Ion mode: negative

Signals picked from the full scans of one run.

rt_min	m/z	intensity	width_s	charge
2.12	436.029	3.5e1	4	-
2.12	373.097	2.6e1	3	-
2.12	1152.314	9.1e0	5	-
2.12	926.781	7.1e0	3	-
2.13	1323.410	4.2e1	4	-
2.13	1548.483	1.0e1	4	-
2.14	685.182	2.2e1	3	-
2.14	1304.882	1.1e1	3	-
2.14	1539.960	7.1e0	4	-
2.15	134.985	9.1e0	4	-
2.16	777.214	3.0e1	4	1
2.16	102.948	1.0e1	4	-
2.16	779.229	2.2e1	3	-
2.16	342.087	9.1e0	2	-
2.16	501.139	7.1e0	4	-
2.17	137.007	6.1e1	44	-
2.17	329.081	2.4e1	3	-
2.17	1691.485	1.4e1	4	-
2.18	436.035	5.5e1	5	-
2.18	119.034	1.6e1	4	-
2.19	303.072	6.2e1	2	-
2.19	183.015	2.0e1	4	-
2.22	522.918	2.4e1	3	-
2.22	1144.093	7.3e1	2	-
2.22	1181.040	6.3e1	3	-
2.22	897.973	5.2e1	6	-
2.22	802.000	4.8e1	4	-
2.23	1140.100	5.9e1	3	-
2.23	1179.052	4.8e1	6	-
2.24	1135.157	7.2e1	2	-
2.24	796.001	7.2e1	4	-
2.24	1169.057	5.5e1	5	-
2.24	864.991	4.1e1	3	-
2.24	899.960	1.5e1	3	-
2.25	1251.017	7.4e1	5	1
2.25	787.032	4.8e1	8	-
2.25	128.931	3.5e1	7	-
2.26	879.954	6.4e1	6	-
2.26	145.049	5.8e1	8	-
2.26	1612.130	4.9e1	3	-
2.26	842.069	4.8e1	5	-
2.26	1624.067	4.7e1	5	1
2.26	1494.210	4.3e1	4	-
2.26	1864.227	4.1e1	2	-
2.26	163.060	4.1e1	8	-
2.26	1216.112	3.6e1	3	-
2.26	632.060	3.5e1	3	-
2.26	1919.151	3.4e1	5	-
2.26	1236.038	3.2e1	5	-
2.26	322.958	3.1e1	3	-
2.26	1510.182	3.0e1	4	-
2.26	1840.146	2.9e1	3	-
2.26	1597.070	2.6e1	5	-
2.26	1590.155	2.6e1	4	-
2.26	354.027	2.6e1	5	-
2.26	1693.132	2.4e1	4	-
2.26	211.980	2.1e1	5	-
2.26	669.118	1.8e1	4	-
2.27	1038.178	5.3e1	6	-
2.27	535.083	5.2e1	5	-
2.27	1944.183	5.0e1	2	-
2.27	1183.051	4.9e1	6	-
2.27	1516.143	4.6e1	6	-
2.27	1466.093	4.6e1	3	-
2.27	289.946	4.6e1	4	-
2.27	178.982	4.5e1	5	-
2.27	1946.197	4.4e1	5	-
2.27	1612.605	4.2e1	3	-
2.27	1425.083	4.1e1	3	2
2.27	1760.132	2.9e1	3	-
2.27	191.998	2.7e1	5	-
2.27	1704.047	2.5e1	5	-
2.27	119.034	1.9e1	6	-
2.27	1220.067	1.6e1	4	-
2.27	1184.048	6.1e1	6	1
2.27	880.967	5.9e1	7	1
2.27	176.000	5.2e1	6	-
2.27	1548.104	4.9e1	5	-
2.27	907.995	4.6e1	2	-
2.27	1945.153	4.2e1	3	-
2.27	1549.139	3.4e1	3	-
2.27	1571.631	3.2e1	3	2
2.27	1628.082	3.0e1	4	-
2.27	191.993	3.0e1	5	-
2.27	1531.151	2.8e1	3	-
2.27	849.012	2.8e1	7	-
2.27	1575.176	2.7e1	4	-
2.27	1906.154	2.0e1	3	-
2.27	1529.142	1.9e1	6	-
2.27	388.043	1.8e1	4	-
2.28	1170.066	6.4e1	8	-
2.28	1921.161	1.8e1	5	-
2.28	115.022	1.4e1	4	-
2.29	1182.053	7.2e1	7	-
2.29	1515.146	6.7e1	7	-
2.29	762.109	3.8e1	3	-
2.29	101.023	3.0e1	8	-
2.30	790.144	7.4e1	7	-
2.31	1181.039	5.6e1	3	-
2.32	793.999	5.3e1	4	-
